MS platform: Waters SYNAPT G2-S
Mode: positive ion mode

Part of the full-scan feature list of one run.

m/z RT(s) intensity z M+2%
226.8995 1405 2.5e2 - -
461.7737 1405 2.4e2 - -
235.1681 1405 2.2e2 - -
331.8472 1405 2.2e2 - -
664.1736 1405 2.1e2 - -
337.8527 1405 1.8e2 - -
454.7955 1405 1.4e2 - -
245.8938 1408 5.8e2 - -
275.8874 1408 4.1e2 - -
213.8898 1408 3.0e2 - -
216.9413 1408 2.7e2 - -
417.8116 1408 2.4e2 - -
207.9026 1408 1.9e2 - -
230.9294 1408 1.7e2 - -
367.8273 1413 4.4e2 - -
269.9058 1413 4.3e2 - -
289.8547 1413 2.8e2 - -
280.8684 1413 2.8e2 - -
281.0968 1413 2.4e2 - -
414.7576 1413 1.3e2 - -
192.9457 1416 9.5e2 - -
246.8899 1416 4.2e2 - -
350.8926 1416 3.8e2 - -
345.8545 1416 3.7e2 - -
252.8975 1416 3.2e2 - -
316.8688 1416 3.1e2 - -
173.0776 1416 2.9e2 - -
247.8947 1416 2.9e2 - -
286.9156 1416 2.1e2 - -
385.8397 1421 7.5e2 1 -
376.8564 1421 3.0e2 - -
278.8330 1421 2.4e2 - -
389.8092 1421 2.4e2 - -
407.7842 1421 2.4e2 - -
408.8179 1421 2.3e2 - -
475.8097 1421 2.3e2 - -
252.8747 1421 2.2e2 - -
305.8621 1421 2.2e2 - -
150.9144 1425 7.7e2 - -
267.8810 1425 3.8e2 - -
194.9375 1425 3.1e2 - -
235.8759 1425 2.6e2 - -
169.9334 1425 2.2e2 - -
287.8489 1425 1.8e2 - -
379.7842 1425 1.7e2 - -
297.9046 1425 1.6e2 - -
350.8890 1429 4.0e2 - -
424.8965 1429 2.8e2 - -
496.3397 1429 2.2e2 - -
409.7877 1429 2.1e2 - -
336.8642 1433 4.1e2 - -
264.8988 1433 3.7e2 - -
280.8653 1433 3.3e2 - -
235.8708 1433 3.0e2 - -
262.9239 1433 2.9e2 - -
323.8309 1433 2.8e2 - -
230.9551 1433 2.5e2 - -
391.8070 1433 2.4e2 - -
219.0577 1433 2.2e2 - -
373.8127 1433 1.9e2 - -
296.8401 1433 1.8e2 - -
388.8456 1433 1.7e2 - -
424.8010 1433 1.4e2 - -
507.7492 1433 1.3e2 - -
234.8668 1436 5.4e2 - -
241.8826 1436 4.3e2 - -
401.8055 1436 4.2e2 - -
439.7878 1436 3.3e2 - -
375.8502 1436 3.1e2 - -
422.8558 1436 2.7e2 - -
386.8017 1436 2.4e2 - -
217.1044 1436 2.1e2 - -
276.9208 1436 2.0e2 - -
130.9661 1436 2.0e2 - -
166.9329 1436 1.7e2 - -
372.8329 1436 1.4e2 - -
392.8173 1441 5.4e2 - -
470.7969 1441 3.4e2 - -
354.8689 1441 2.8e2 - -
382.8260 1441 2.3e2 - -
294.8389 1441 2.1e2 - -
359.8382 1441 2.1e2 - -
405.8476 1441 1.9e2 - -
367.8410 1441 1.8e2 - -
224.9153 1444 3.3e2 - -
301.8421 1444 3.2e2 - -
137.9875 1444 3.2e2 - -
412.7959 1444 2.4e2 - -
299.8307 1444 2.1e2 - -
438.8277 1444 2.0e2 - -
376.8127 1444 1.2e2 - -
285.8772 1449 6.4e2 - -
340.8404 1449 5.2e2 - -
362.9279 1449 3.6e2 - -
315.8594 1449 2.3e2 - -
394.7932 1449 2.2e2 - -
437.8191 1453 3.8e2 - -
282.9026 1457 3.9e2 - -
392.8215 1457 3.8e2 - -
235.1702 1457 3.6e2 - -
462.2678 1457 3.0e2 - -
381.8225 1457 2.7e2 - -
408.7932 1457 1.9e2 - -
450.0192 1457 1.9e2 - -
362.8251 1457 1.5e2 - -
345.8487 1461 4.2e2 - -
257.1445 1461 3.8e2 - -
171.1487 1461 2.8e2 - -
389.8148 1461 2.7e2 - -
218.8960 1461 2.1e2 - -
244.9095 1461 2.0e2 - -
252.9094 1461 1.7e2 - -
468.7958 1461 1.5e2 - -
380.8196 1464 2.9e2 - -
385.8500 1464 2.7e2 - -
470.7885 1464 2.4e2 - -
212.9201 1464 2.1e2 - -
262.8592 1469 6.6e2 - -
301.8466 1469 6.1e2 - -
295.8400 1469 3.4e2 - -
319.8511 1469 3.3e2 - -
268.8760 1469 2.8e2 - -
241.8995 1469 2.2e2 - -
234.8692 1469 1.8e2 - -
305.8667 1469 1.8e2 - -
270.9773 1472 3.0e2 - -
344.8700 1472 1.9e2 - -
258.8942 1472 1.2e2 - -
314.8782 1477 4.7e2 - -
297.8762 1477 1.7e2 - -
173.0777 1480 3.8e2 - -
